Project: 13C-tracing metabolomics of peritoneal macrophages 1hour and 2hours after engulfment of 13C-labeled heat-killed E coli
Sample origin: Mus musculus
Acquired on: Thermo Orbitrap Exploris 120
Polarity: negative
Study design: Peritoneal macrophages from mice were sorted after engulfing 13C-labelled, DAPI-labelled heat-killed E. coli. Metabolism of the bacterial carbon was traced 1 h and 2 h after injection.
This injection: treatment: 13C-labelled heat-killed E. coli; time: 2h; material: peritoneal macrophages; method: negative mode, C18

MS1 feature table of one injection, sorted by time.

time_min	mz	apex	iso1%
3.80	213.880	6.0e4	-
3.81	78.959	1.5e5	-
3.81	136.899	1.3e5	-
3.81	355.852	8.4e4	-
3.81	177.903	7.5e4	-
3.81	184.986	7.0e4	-
3.81	352.856	1.8e5	-
3.81	118.900	6.1e4	-
3.82	150.890	2.3e5	-
3.82	134.898	1.6e5	-
3.82	372.862	7.3e4	-
3.82	199.170	1.2e5	-
3.82	76.970	5.6e4	-
3.82	191.020	1.3e5	-
3.82	176.895	8.4e4	-
3.82	255.822	7.0e4	-
3.82	426.022	5.7e4	-
3.83	94.981	5.0e5	-
3.83	217.854	2.7e5	-
3.83	118.927	2.1e5	-
3.83	132.923	1.4e5	-
3.83	158.893	1.4e5	-
3.83	338.989	9.5e4	-
3.83	258.882	5.4e4	-
3.83	227.202	1.2e5	20
3.83	466.883	6.1e4	-
3.83	353.856	5.8e4	-
3.84	261.026	5.3e4	-
3.84	155.002	4.4e5	-
3.84	78.959	1.7e5	-
3.84	196.895	1.7e5	-
3.84	214.859	1.4e5	-
3.84	136.899	1.0e5	-
3.84	218.852	8.2e4	-
3.84	463.883	5.2e4	-
3.85	213.186	6.8e4	-
3.85	292.837	5.4e4	-
3.85	298.865	5.2e4	-
3.85	316.779	5.1e4	-
3.85	80.917	4.1e5	-
3.85	65.015	2.8e5	-
3.85	176.936	1.5e5	-
3.85	158.893	1.3e5	-
3.85	167.837	7.2e4	-
3.85	154.928	6.5e4	-
3.85	234.370	6.0e4	-
3.86	192.911	2.4e5	-
3.86	256.902	1.6e5	-
3.86	296.829	5.6e4	-
3.86	174.887	2.2e5	-
3.86	314.336	5.3e4	-
3.87	114.934	3.7e5	-
3.87	176.884	7.9e4	-
3.88	78.919	3.8e5	-
3.88	161.100	2.7e5	8
3.90	256.846	2.6e5	-
3.90	106.041	5.4e4	-
3.91	158.893	1.2e5	-
3.91	257.846	7.1e4	-
3.91	196.904	5.9e4	-
3.93	116.972	1.6e5	-
3.93	339.003	1.6e5	20
3.93	196.869	7.1e4	-
3.94	78.959	9.8e4	-
3.95	222.937	1.2e5	-
3.95	273.883	1.4e5	-
3.95	118.970	1.0e5	-
3.95	74.962	7.9e4	-
3.95	162.893	3.9e5	-
3.95	119.947	7.9e4	-
3.96	116.972	2.9e5	-
3.96	99.006	2.8e5	-
3.96	181.009	9.7e4	-
3.96	304.940	8.5e4	-
3.96	100.986	7.1e4	-
3.96	280.895	5.5e4	-
3.96	158.893	1.6e5	-
3.97	196.910	7.7e4	-
3.97	286.974	6.4e4	-
3.97	344.932	5.4e4	-
3.97	116.972	2.9e5	-
3.97	246.981	1.1e5	-
3.98	192.911	2.6e5	-
3.98	118.970	9.9e4	-
3.98	84.991	9.4e4	-
3.98	161.894	1.7e5	-
3.98	204.971	1.2e5	-
3.98	102.957	9.3e4	-
3.98	262.929	6.6e4	-
3.99	221.121	4.0e5	-
3.99	78.919	3.8e5	-
4.00	135.895	5.3e5	-
4.00	155.002	2.4e5	-
4.01	96.970	3.0e5	-
4.01	161.894	1.8e5	-
4.03	162.893	4.5e5	-
4.03	89.024	1.6e5	-
4.04	160.893	3.2e5	-
4.05	159.894	3.4e5	-
4.06	80.917	3.7e5	-
